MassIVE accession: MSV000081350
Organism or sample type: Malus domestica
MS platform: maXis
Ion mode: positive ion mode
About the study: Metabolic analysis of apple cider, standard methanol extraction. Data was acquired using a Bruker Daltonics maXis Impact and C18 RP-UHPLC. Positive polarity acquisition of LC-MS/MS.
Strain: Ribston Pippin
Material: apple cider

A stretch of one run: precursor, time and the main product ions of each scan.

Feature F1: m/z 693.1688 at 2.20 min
163.039	1000
374.076	127
411.055	108
429.073	104
145.030	82
585.113	81
164.041	59
555.099	51
622.024	45
375.079	41
423.092	41
567.107	39
586.121	38
573.093	32
341.057	32
135.042	31
623.025	31
383.073	30

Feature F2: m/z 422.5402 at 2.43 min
149.012	1000
167.021	750
131.002	730
147.043	528
161.012	263
203.032	192
323.050	177

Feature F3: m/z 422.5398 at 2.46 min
149.014	1000
167.025	725
147.045	618
131.001	602
257.038	255
112.990	190
413.971	152

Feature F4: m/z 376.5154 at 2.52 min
177.054	1000
145.028	234
195.065	218
178.056	149
185.040	140
149.057	86
219.021	71
274.131	71
167.022	64
149.011	63
177.000	58
117.035	54
158.976	51

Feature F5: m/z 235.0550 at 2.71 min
147.044	1000
119.049	629
131.001	361
149.012	274
167.023	226
91.055	201
161.013	167
124.991	157
148.048	141
143.002	128
98.977	121
116.987	82
120.052	82
179.023	75
158.996	63
112.992	53
164.984	51
217.039	49
92.059	44
189.007	43
134.995	40
119.001	39

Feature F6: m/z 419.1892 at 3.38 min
419.190	1000
149.012	137
131.003	100
321.120	74
167.022	71
287.143	65
133.100	44
123.117	43
177.008	42
112.991	40
137.095	40

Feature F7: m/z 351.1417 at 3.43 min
331.048	1000
349.060	843
107.050	579
313.040	307
243.019	284
332.054	177
175.035	161
238.050	151
261.026	135
351.144	118
189.006	110
219.019	103
225.007	99
201.007	76
237.028	76
275.095	76
295.028	73
207.000	72
314.039	72
247.053	70
170.995	69
169.047	67

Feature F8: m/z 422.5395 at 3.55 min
149.012	1000
131.001	707
167.023	667
202.106	398
145.050	290
123.118	163
216.124	135
159.064	131
347.156	113

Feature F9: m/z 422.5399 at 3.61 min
149.011	1000
131.002	992
167.023	742
97.029	264
347.020	203
349.064	185
373.960	185
112.992	165
331.044	154

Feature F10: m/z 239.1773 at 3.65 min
221.106	1000
193.075	917
203.096	662
175.064	609
207.090	417
120.062	376
189.080	306
161.048	293
157.054	240
185.086	238
111.057	228
219.090	208
143.039	195
69.071	189
129.068	171
201.079	157
237.101	144
175.117	132
171.069	129
184.123	115
126.062	112
135.068	110

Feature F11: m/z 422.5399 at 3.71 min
149.013	1000
131.002	938
167.021	365
308.002	179
288.980	147
265.109	143

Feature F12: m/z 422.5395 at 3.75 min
149.011	1000
131.003	642
167.022	469
112.990	206
150.016	168
98.977	153
116.985	151
99.047	142
119.002	142

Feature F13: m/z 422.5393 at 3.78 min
131.002	1000
149.012	948
167.023	774
150.015	218
145.050	196
143.095	174
415.973	156
112.987	149
185.030	130
116.985	120

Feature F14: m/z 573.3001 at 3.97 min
202.107	1000
184.074	258
123.116	227
573.295	224
216.124	154
373.195	150
159.065	123
228.122	119
360.163	119
145.049	103
125.096	85
326.197	80
203.110	63

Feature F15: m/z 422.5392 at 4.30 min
131.003	1000
149.012	912
167.023	533
276.110	399
332.134	300
258.102	271
294.126	202
116.987	148
214.113	144
393.968	107
413.974	104
294.079	97
189.008	86
202.106	86
240.090	82
351.961	80

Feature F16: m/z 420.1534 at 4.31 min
149.012	1000
131.002	592
167.022	527
393.969	159
112.991	139
289.938	104
177.009	97

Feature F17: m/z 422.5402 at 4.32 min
149.011	1000
131.001	928
167.023	593
413.974	168
223.051	127
393.969	95
145.048	94
86.974	86
351.964	84
395.964	82
122.996	77
189.010	76

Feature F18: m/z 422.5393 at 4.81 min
131.002	1000
149.012	922
167.022	472
98.977	240
223.049	170
331.954	163
116.986	110
411.990	103
112.993	99

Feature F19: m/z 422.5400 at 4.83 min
149.012	1000
131.002	730
167.023	416
98.975	140
223.050	103
331.963	100
413.981	81
134.997	74
393.962	69
100.993	68
191.020	65
246.041	65
112.992	64

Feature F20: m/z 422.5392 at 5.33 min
149.012	1000
131.001	921
167.023	703
98.976	315
331.954	117
112.991	112
151.007	101
393.963	97

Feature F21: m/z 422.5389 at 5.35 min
149.011	1000
131.001	802
167.022	467
247.931	203
98.974	175
331.952	174
393.968	174
116.987	137
189.003	135
415.977	120
112.990	117
413.991	105

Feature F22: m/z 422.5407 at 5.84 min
149.013	1000
131.001	604
167.021	449
223.050	167
269.937	117
100.990	102
132.007	101
209.990	97
393.974	97

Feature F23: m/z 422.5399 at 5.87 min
131.001	1000
149.013	834
167.023	470
223.051	119
189.011	105

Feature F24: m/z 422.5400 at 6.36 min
149.012	1000
131.002	695
167.022	633
112.992	369
377.016	253
265.058	229

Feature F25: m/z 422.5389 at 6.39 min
149.012	1000
131.003	487
167.022	358
297.486	194
307.485	126
329.491	118
317.491	111

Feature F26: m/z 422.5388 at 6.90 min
149.012	1000
131.002	980
167.023	344
393.972	239
112.993	235
223.050	174

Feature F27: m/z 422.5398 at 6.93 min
149.012	1000
131.001	918
167.023	916
112.993	225

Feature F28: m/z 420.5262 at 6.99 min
149.011	1000
131.002	840
167.024	595
112.990	251

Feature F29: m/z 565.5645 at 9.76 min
310.311	1000
282.278	983
299.305	261
327.337	237
311.314	167
281.296	153
309.327	149
283.284	144
203.054	112
328.337	99
565.567	95
135.000	48
282.236	48

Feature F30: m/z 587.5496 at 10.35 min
587.549	1000
365.107	106
203.053	83
558.026	65
80.948	41

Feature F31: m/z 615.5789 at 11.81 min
615.581	1000
132.988	107
135.003	52
133.990	41
184.978	20
179.027	19

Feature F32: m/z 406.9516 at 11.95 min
135.003	1000
132.987	537
184.978	91
270.981	71
203.053	68
405.253	62
158.967	60
133.984	54
405.196	51

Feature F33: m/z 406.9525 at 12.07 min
135.002	1000
132.987	314
270.980	67
158.964	43

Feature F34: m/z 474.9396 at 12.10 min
135.003	1000
132.988	241
365.105	195
158.964	154
473.343	106
270.977	95
226.953	54
184.890	52
203.047	52
227.051	50
366.110	49
185.042	45
472.258	42
202.991	41
136.005	39
268.968	36

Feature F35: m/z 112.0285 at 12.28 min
97.009	1000
90.949	769
57.938	763
72.937	745
99.947	721
93.021	393
103.942	364
102.952	308
59.932	293
92.949	276
101.947	270
108.960	252

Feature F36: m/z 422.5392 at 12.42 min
149.013	1000
131.001	984
167.024	622
247.905	251
265.917	191
291.941	177
112.989	154
351.961	142
393.970	129
275.923	126
415.969	120
377.019	119
98.975	117
234.900	117
249.884	113
264.912	111
